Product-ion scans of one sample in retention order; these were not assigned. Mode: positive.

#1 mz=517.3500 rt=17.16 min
209.0716 92
235.0846 90
279.0924 39
291.2149 68
335.2326 88
336.2379 42
373.1781 999
374.1731 410
499.3274 602
500.3366 490

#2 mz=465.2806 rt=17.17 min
193.0889 39
237.0672 55
255.0925 38
353.2022 129
363.1586 40
391.2449 107
409.1780 70
419.2385 52
437.2447 999
447.2823 193

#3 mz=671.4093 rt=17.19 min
237.0781 94
259.1464 74
293.1671 68
323.1599 62
379.2498 197
615.4003 999
633.3730 104
635.4755 83
653.4241 331
654.1759 70

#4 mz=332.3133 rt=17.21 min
74.0620 47
122.0531 999
284.2841 92
314.2894 268
332.3178 669

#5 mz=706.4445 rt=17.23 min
184.0258 121
235.0606 70
305.1795 104
349.2460 61
633.4011 79
637.4402 92
655.3596 97
671.4435 199
688.4661 88
689.4785 999

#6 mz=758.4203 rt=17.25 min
184.0075 275
289.1356 40
340.0511 35
493.2560 959
529.4938 41
573.3273 132
617.6642 33
740.4599 141
741.4088 999

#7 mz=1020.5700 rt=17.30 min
493.2677 235
494.2806 327
495.2559 182
550.3814 293
551.2922 235
778.4546 607
779.4269 999
834.5265 252
835.4769 751
1003.5811 546

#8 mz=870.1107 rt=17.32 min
339.9578 144
496.0739 999
514.0472 71
853.2093 167

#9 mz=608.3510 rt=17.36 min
150.9393 209
165.0417 88
209.0482 88
253.0638 69
283.0294 293
291.1855 273
327.0310 66
335.2080 126
465.1617 999
591.3362 494

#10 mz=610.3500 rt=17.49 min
121.0639 213
147.0793 67
151.0145 206
152.0178 56
153.0114 999
165.0896 235
197.0372 62
209.1156 71
247.2037 206
291.2296 280

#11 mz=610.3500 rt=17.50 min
152.9734 226
165.0495 110
285.0655 299
291.2088 311
335.2394 135
465.1570 125
466.2178 305
467.1689 999
592.3373 211
593.3376 515

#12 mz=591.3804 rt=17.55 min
239.1344 193
296.1829 533
383.2857 190
427.2999 523
440.3376 999
485.3722 275
515.3885 495
528.3536 242
573.4054 258
574.4148 626

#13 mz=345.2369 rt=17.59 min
233.0500 285
245.1287 999
261.1435 108
289.1290 358
309.2515 42
313.1915 312
315.1978 173
317.2669 61
327.2068 741
328.1935 49

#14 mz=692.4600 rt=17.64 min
184.0168 494
545.3888 57
563.3004 174
600.4148 64
601.3795 357
618.4194 220
619.3799 999
657.4303 338
674.5117 252
675.4691 682

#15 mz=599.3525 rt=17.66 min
221.0482 172
305.1090 33
323.1541 46
347.2173 51
395.2090 105
437.2310 365
543.2904 999
581.2678 71
582.3607 51

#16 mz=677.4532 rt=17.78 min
617.4104 722
659.5211 36
660.4452 999

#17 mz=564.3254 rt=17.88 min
150.9695 133
165.0233 31
209.0408 74
283.0378 102
291.2008 53
327.0753 35
335.2258 52
421.1420 999
547.2676 264

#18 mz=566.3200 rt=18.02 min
152.9413 117
209.0536 80
285.0428 97
291.1939 55
329.0796 37
335.2312 56
422.2250 94
423.1509 999
548.5324 35
549.3220 274

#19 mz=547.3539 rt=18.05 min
378.2352 243
383.2666 285
396.3103 412
399.2582 133
413.2697 175
424.3287 170
441.3613 724
471.3304 999
484.3236 282
530.3870 558

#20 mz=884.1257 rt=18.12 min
339.9563 126
510.0928 999
528.0449 83
867.0308 105

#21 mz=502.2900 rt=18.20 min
120.9652 395
121.0633 56
133.0848 151
152.0553 56
164.0071 501
165.0897 109
291.2315 126
339.2870 999
361.2701 212
459.2444 568

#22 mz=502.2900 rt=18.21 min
163.9697 82
361.2798 356
459.2647 999
484.3588 99
485.3401 924
485.9949 33

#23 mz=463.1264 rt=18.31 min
136.8463 103
197.0190 219
349.2422 140
351.2019 369
353.2004 423
353.8139 106
389.1770 999
417.3297 198
427.2853 118
435.3196 157

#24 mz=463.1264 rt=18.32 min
197.0931 147
381.1725 123
389.1758 999
407.2156 446
417.2772 277
427.2886 242
431.3193 239
435.3165 139
445.2864 526
446.2224 133

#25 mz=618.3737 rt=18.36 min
291.2426 79
335.2872 88
433.2704 64
461.3040 67
531.3002 442
573.5202 179
575.3642 80
583.5007 68
600.3799 353
601.4109 999

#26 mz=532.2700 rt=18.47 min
119.0846 999
120.0879 325
133.0638 88
333.2364 49
347.2517 48
379.2780 98
413.3007 42
495.3764 175
496.3795 72

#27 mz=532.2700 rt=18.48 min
119.0431 93
133.0102 87
235.0959 151
307.0612 156
390.3045 103
391.2722 999
397.1731 94
411.1528 169
412.1558 149
514.3549 112

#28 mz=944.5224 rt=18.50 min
549.3992 720
684.7056 235
703.5101 697
759.7433 189
793.4617 449
815.5187 190
833.5262 717
909.6213 224
926.7506 643
927.6287 999

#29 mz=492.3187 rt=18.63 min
300.3315 50
418.3641 41
419.2174 68
435.2081 65
436.2219 336
447.3464 51
456.3228 54
474.3582 247
475.2878 999
476.0399 115

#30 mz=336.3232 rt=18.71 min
95.0849 425
97.1005 195
109.1003 349
121.1002 165
123.1159 288
135.1157 181
137.1314 161
301.2864 744
319.2971 999
336.3209 918

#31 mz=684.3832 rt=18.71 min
149.0438 67
184.0717 999
248.8006 56
248.9391 52
310.6923 63
359.0258 149
401.9228 52
552.5381 55
571.8686 54
669.7731 61

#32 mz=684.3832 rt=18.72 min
183.9952 50
419.1660 75
429.0612 105
493.2534 32
573.3139 204
666.5470 111
667.3602 999
667.9707 34

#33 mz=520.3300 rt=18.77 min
150.9465 80
165.0378 60
195.0112 101
209.0420 52
283.0268 53
291.1883 79
335.2107 41
377.1179 999
502.3391 50
503.2802 319

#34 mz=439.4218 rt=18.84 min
133.0848 62
281.1256 106
315.2261 243
327.0751 77
329.2419 192
333.2352 82
351.2026 190
369.1754 91
383.1366 110
403.2800 999

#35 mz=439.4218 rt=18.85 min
315.1440 55
351.2417 93
352.3263 232
365.2248 57
369.1947 121
383.1892 192
403.3005 999
404.2859 87
421.2677 301
422.3617 552

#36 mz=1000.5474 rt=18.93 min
457.2935 72
475.2623 162
549.3412 999
569.3421 120
741.4031 516
759.4340 532
793.5766 85
833.4504 518
964.9437 62
965.6685 301

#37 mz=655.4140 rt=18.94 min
184.0719 999
185.0757 124
219.1725 267
259.1671 195
298.3080 231
324.3038 105
519.2589 66
580.8789 339
596.9136 108
637.9752 138

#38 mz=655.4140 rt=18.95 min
184.0026 108
259.1124 144
298.2184 49
519.2875 69
581.3799 92
599.2932 367
600.2780 45
625.5201 40
637.4659 999
638.4113 77

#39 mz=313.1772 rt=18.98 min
83.0944 31
201.0364 121
229.1087 61
257.0720 999
267.1766 185
268.2252 221
271.2018 42
281.2466 33
285.1443 57
295.1643 321

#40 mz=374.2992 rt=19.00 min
87.0372 200
245.0609 641
255.2521 80
270.2519 113
288.2516 170
318.2822 186
356.2389 313
357.2036 252
358.0558 428
374.2975 999

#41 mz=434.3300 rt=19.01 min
263.1597 25
333.2372 435
334.2402 130
363.2478 69
364.2506 24
403.3147 32
415.3148 32
434.3281 999

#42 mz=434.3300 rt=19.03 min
333.2181 999
334.2311 623
363.2325 654
364.2350 417
403.3080 116
404.3094 180
415.3097 151
416.3187 297
417.2525 42
434.3253 547

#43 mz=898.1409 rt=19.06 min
339.9966 115
524.1385 999
542.1328 99
881.0986 107

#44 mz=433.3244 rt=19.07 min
333.2164 999
345.1694 32
363.2229 634
377.1658 55
403.3060 268
415.2947 436
416.2343 41
433.3220 639

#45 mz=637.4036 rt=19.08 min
188.0374 34
203.0606 93
259.1145 999
260.0931 87
581.3500 174

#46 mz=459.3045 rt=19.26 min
290.1127 266
311.1499 282
325.1592 348
339.1880 242
366.2609 330
383.2510 999
396.2375 686
403.1840 668
441.2905 234
442.3046 976

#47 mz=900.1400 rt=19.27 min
340.0710 165
524.1591 628
525.1381 246
526.0909 999
543.8741 111
639.6206 109
640.5191 185
881.8424 110
882.8018 561
883.6087 151

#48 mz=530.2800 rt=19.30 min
389.2740 999
487.2412 109
512.3361 75
513.3176 300

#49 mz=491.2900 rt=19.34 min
183.0604 95
193.1317 145
221.1266 343
239.1263 241
391.2637 33
417.2096 234
435.2293 999
447.3050 120
455.2984 153
473.2964 635

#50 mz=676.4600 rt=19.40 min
119.0844 408
120.0883 135
122.1397 39
123.1307 40
184.0719 999
209.1470 40
238.8906 45
244.1594 43
448.3215 45
532.4584 48

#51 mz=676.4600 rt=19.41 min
184.0360 189
546.3071 451
547.3114 552
564.2759 163
585.3801 122
602.4585 469
603.3765 999
641.4451 255
658.4449 154
659.4234 945

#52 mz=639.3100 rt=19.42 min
219.1725 540
393.0833 115
394.0868 154
525.1758 121
526.1797 480
527.1823 469
527.2968 98
582.2419 693
583.2450 999
583.3570 160

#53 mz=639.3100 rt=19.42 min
526.2476 31
527.2983 40
581.5005 165
582.3295 999
583.2227 644

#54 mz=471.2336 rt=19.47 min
159.0380 95
163.0553 113
231.0575 95
249.0703 163
305.1573 117
309.1020 551
365.1721 83
414.0522 120
415.1658 999
471.2289 514

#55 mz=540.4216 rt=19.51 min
195.0696 128
281.1260 325
342.2028 38
358.1935 999
522.4102 236
523.3884 95
540.4164 689

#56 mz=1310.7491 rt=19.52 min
813.5285 43
814.5348 93
898.2830 89
942.3787 85
1004.1267 41
1142.7036 43
1275.8368 129
1279.7849 73
1292.1871 90
1310.7637 999

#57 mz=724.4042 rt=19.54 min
361.2433 324
364.2523 999
637.3303 91
668.3640 44
675.4999 40
681.4902 51
689.4971 71
690.5390 60
706.5309 343
707.4801 327

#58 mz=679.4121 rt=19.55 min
184.0266 83
401.2175 141
619.4695 103
661.5011 412
662.4660 999

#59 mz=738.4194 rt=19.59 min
378.1913 198
553.5306 154
597.4189 153
637.3481 945
640.4498 133
665.4603 122
702.5379 175
703.4444 222
720.4102 999
721.4797 389

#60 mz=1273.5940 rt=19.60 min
525.2003 133
581.2675 384
637.3082 999

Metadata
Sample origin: Homo sapiens
MS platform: LTQ Orbitrap Velos
Preparation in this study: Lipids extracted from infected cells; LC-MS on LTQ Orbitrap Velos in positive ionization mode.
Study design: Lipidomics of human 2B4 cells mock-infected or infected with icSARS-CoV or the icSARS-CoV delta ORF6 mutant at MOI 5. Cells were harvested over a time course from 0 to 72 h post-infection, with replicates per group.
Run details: dose: MOI 5; strain: 2B4; method: lipidomics, positive ionization, LTQ Orbitrap Velos; material: cells; time: 24 h post-infection; treatment: icSARS-CoV infection
Study: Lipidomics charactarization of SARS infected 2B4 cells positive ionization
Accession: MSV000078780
